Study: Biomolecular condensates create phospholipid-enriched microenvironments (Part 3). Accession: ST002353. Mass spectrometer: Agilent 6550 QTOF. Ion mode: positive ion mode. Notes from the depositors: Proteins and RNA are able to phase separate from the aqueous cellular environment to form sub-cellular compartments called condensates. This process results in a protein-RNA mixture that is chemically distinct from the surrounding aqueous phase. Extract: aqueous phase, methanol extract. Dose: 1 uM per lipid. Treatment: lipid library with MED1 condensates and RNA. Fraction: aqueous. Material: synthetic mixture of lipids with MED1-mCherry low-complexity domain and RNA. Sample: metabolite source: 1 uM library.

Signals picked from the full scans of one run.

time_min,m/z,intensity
1.63,277.212,9.6e3
1.63,155.070,9.6e3
1.63,151.109,9.5e3
1.63,191.105,9.2e3
1.63,281.177,9.1e3
1.63,288.182,8.8e3
1.63,332.241,8.8e3
1.63,358.295,8.7e3
1.65,317.055,2.9e4
1.65,368.254,2.6e4
1.65,307.200,2.4e4
1.65,773.588,2.3e4
1.65,173.081,2.3e4
1.65,313.161,2.3e4
1.65,241.180,2.2e4
1.65,273.170,2.1e4
1.65,332.181,2.1e4
1.65,200.163,2.0e4
1.65,270.207,2.0e4
1.65,285.204,1.9e4
1.65,267.157,1.8e4
1.65,302.196,1.7e4
1.65,346.008,1.6e4
1.65,609.482,1.6e4
1.65,299.221,1.5e4
1.65,280.188,1.4e4
1.65,330.265,1.3e4
1.65,264.194,1.3e4
1.65,111.043,1.3e4
1.65,300.254,1.2e4
1.65,278.171,1.1e4
1.65,239.198,1.1e4
1.65,259.200,1.1e4
1.65,311.293,1.1e4
1.65,298.201,1.0e4
1.65,232.153,9.7e3
1.65,346.262,9.6e3
1.65,305.268,9.4e3
1.65,168.100,8.6e3
1.66,327.296,3.0e4
1.66,442.369,1.7e4
1.66,183.101,1.6e4
1.66,236.128,1.6e4
1.66,210.184,1.5e4
1.68,274.200,3.6e4
1.68,402.320,1.5e4
1.68,278.210,1.2e4
1.68,436.316,1.2e4
1.70,172.096,3.7e4
1.70,411.358,3.5e4
1.70,599.493,2.8e4
1.71,292.114,3.0e4
1.71,224.164,2.7e4
1.73,132.065,3.7e4
1.73,177.087,3.0e4
1.73,159.076,3.0e4
1.73,247.093,2.1e4
1.75,281.247,2.9e4
1.81,229.192,2.1e4
1.84,788.609,3.4e4
1.84,590.207,2.8e4
1.84,573.180,2.6e4
1.84,271.229,1.9e4
1.86,448.363,1.3e4
1.88,89.034,2.6e4
1.88,314.096,2.0e4
1.88,227.052,1.7e4
1.88,236.096,1.2e4
1.88,386.328,1.1e4
1.88,242.180,1.1e4
1.89,299.258,2.8e4
1.89,688.520,1.6e4
1.89,766.531,1.2e4
1.89,295.262,1.1e4
1.91,329.095,2.7e4
1.91,253.215,1.7e4
1.91,446.090,1.5e4
1.91,360.042,1.5e4
1.91,369.336,1.3e4
1.91,279.230,1.3e4
1.91,97.065,1.0e4
1.91,569.435,1.0e4
1.93,149.022,3.7e4
1.93,192.086,3.5e4
1.93,255.159,3.3e4
1.93,313.273,2.9e4
1.93,271.227,2.1e4
1.93,272.189,1.8e4
1.93,371.075,1.8e4
1.93,217.107,1.5e4
1.93,349.346,1.5e4
1.93,199.133,1.4e4
1.93,211.169,1.2e4
1.93,235.170,1.2e4
1.93,197.153,1.2e4
1.93,199.097,1.2e4
1.93,249.109,1.1e4
1.94,255.231,3.2e4
1.94,297.278,2.5e4
1.94,287.194,1.9e4
1.94,257.214,1.7e4
1.94,121.051,1.7e4
1.94,370.224,1.7e4
1.94,95.085,1.6e4
1.94,329.269,1.6e4
1.94,301.240,1.5e4
1.94,481.401,1.5e4
1.94,259.156,1.3e4
1.94,197.118,1.3e4
1.94,169.086,1.2e4
1.94,338.234,1.2e4
1.94,181.049,1.1e4
1.94,195.102,9.4e3
1.94,427.375,9.0e3
1.96,131.081,3.7e4
1.96,269.247,3.2e4
1.96,241.182,3.0e4
1.96,297.242,2.8e4
1.96,213.183,2.7e4
1.96,283.226,2.6e4
1.96,279.160,2.1e4
1.96,291.262,2.0e4
1.96,332.183,1.7e4
1.96,181.122,1.7e4
1.96,492.389,1.7e4
1.96,278.180,1.5e4
1.96,183.101,1.4e4
1.96,339.289,1.4e4
1.96,211.132,1.4e4
1.96,256.193,1.3e4
1.96,109.101,1.3e4
1.96,322.316,1.3e4
1.96,353.305,1.2e4
1.96,473.265,1.2e4
1.96,346.259,1.2e4
1.96,358.297,1.1e4
1.96,275.164,1.1e4
1.96,706.453,1.1e4
1.96,165.091,1.1e4
1.96,191.104,1.0e4
1.96,356.319,1.0e4
1.96,388.307,9.3e3
1.96,399.345,8.6e3
1.96,216.125,8.3e3
1.96,241.145,8.3e3
1.98,255.195,3.4e4
1.98,326.202,3.3e4
1.98,241.215,3.1e4
1.98,260.183,2.7e4
1.98,283.263,2.7e4
1.98,391.284,2.7e4
1.98,173.083,2.7e4
1.98,213.149,2.5e4
1.98,273.172,2.4e4
1.98,285.242,2.3e4
1.98,311.256,2.3e4
1.98,313.160,2.2e4
1.98,313.237,2.2e4
1.98,285.207,2.2e4
1.98,267.171,2.1e4
1.98,267.194,2.1e4
1.98,327.289,2.0e4
1.98,311.294,2.0e4
1.98,432.239,2.0e4
1.98,149.059,1.9e4
1.98,370.259,1.9e4
1.98,289.248,1.9e4
1.98,299.223,1.9e4
1.98,243.159,1.8e4
1.98,246.171,1.8e4
1.98,323.186,1.7e4
1.98,203.106,1.6e4
1.98,223.168,1.6e4
1.98,355.320,1.6e4
1.98,307.202,1.6e4
1.98,277.249,1.6e4
1.98,265.181,1.5e4
1.98,111.044,1.5e4
1.98,267.229,1.5e4
1.98,330.263,1.5e4
1.98,286.239,1.4e4
1.98,287.225,1.4e4
1.98,167.107,1.4e4
1.98,161.096,1.4e4
1.98,249.221,1.3e4
1.98,342.304,1.3e4
1.98,300.256,1.3e4
1.98,155.071,1.3e4
1.98,232.118,1.2e4
1.98,239.199,1.2e4
1.98,328.287,1.2e4
1.98,238.179,1.2e4
1.98,252.158,1.2e4
1.98,261.241,1.1e4
1.98,215.128,1.1e4
1.98,281.209,1.1e4
1.98,219.103,1.1e4
1.98,363.361,1.1e4
1.98,301.207,1.0e4
1.98,254.142,1.0e4
